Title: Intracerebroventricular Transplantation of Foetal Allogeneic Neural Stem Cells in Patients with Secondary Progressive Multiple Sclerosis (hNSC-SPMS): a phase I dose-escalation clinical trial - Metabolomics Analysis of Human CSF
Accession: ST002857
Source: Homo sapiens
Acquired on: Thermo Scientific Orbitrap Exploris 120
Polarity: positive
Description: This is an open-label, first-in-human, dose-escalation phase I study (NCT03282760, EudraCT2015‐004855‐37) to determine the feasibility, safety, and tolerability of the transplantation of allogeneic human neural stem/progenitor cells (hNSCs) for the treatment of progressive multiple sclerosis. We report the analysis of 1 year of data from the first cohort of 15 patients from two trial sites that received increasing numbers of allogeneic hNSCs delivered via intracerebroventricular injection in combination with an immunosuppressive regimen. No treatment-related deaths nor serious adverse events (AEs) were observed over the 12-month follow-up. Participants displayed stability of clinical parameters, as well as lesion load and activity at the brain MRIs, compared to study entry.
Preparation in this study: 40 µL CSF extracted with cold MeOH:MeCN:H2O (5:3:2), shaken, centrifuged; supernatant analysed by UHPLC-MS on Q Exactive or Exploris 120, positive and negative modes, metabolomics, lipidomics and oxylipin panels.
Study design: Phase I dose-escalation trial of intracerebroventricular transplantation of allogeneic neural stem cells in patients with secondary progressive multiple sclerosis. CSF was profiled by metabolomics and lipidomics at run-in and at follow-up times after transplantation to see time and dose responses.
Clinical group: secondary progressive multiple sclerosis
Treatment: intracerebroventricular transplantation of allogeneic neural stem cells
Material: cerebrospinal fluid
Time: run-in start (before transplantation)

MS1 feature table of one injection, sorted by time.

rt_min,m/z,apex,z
2.66,87.092,2.5e5,-
2.66,658.206,2.4e5,1
2.66,835.124,1.3e5,1
2.66,101.071,1.2e5,-
2.66,767.136,1.1e5,1
2.66,762.181,1.0e5,1
2.66,725.099,6.3e4,-
2.66,587.465,5.1e4,-
2.66,113.964,4.6e4,-
2.66,807.441,4.1e4,-
2.66,103.956,6.1e5,-
2.66,651.104,3.6e5,1
2.66,912.198,1.7e5,1
2.67,468.390,6.5e5,1
2.67,435.203,1.2e5,-
2.67,158.096,9.7e4,-
2.67,248.170,5.8e4,-
2.67,628.160,5.0e4,1
2.67,424.363,3.6e5,1
2.67,380.337,2.5e5,1
2.67,548.301,2.2e5,1
2.67,130.159,1.7e5,-
2.67,531.274,1.7e5,1
2.67,363.311,6.9e4,-
2.67,776.233,6.5e4,-
2.67,118.123,4.9e4,-
2.68,713.107,4.1e5,1
2.68,427.303,4.1e5,1
2.68,708.151,1.5e5,-
2.68,576.332,7.7e4,-
2.68,710.149,5.4e4,-
2.68,785.654,3.9e4,-
2.68,690.141,1.3e5,1
2.68,655.104,1.2e5,1
2.68,540.124,1.2e5,1
2.68,569.230,6.6e4,-
2.68,796.077,5.4e4,-
2.68,697.095,4.7e4,-
2.69,763.084,5.4e5,1
2.69,621.078,1.5e5,1
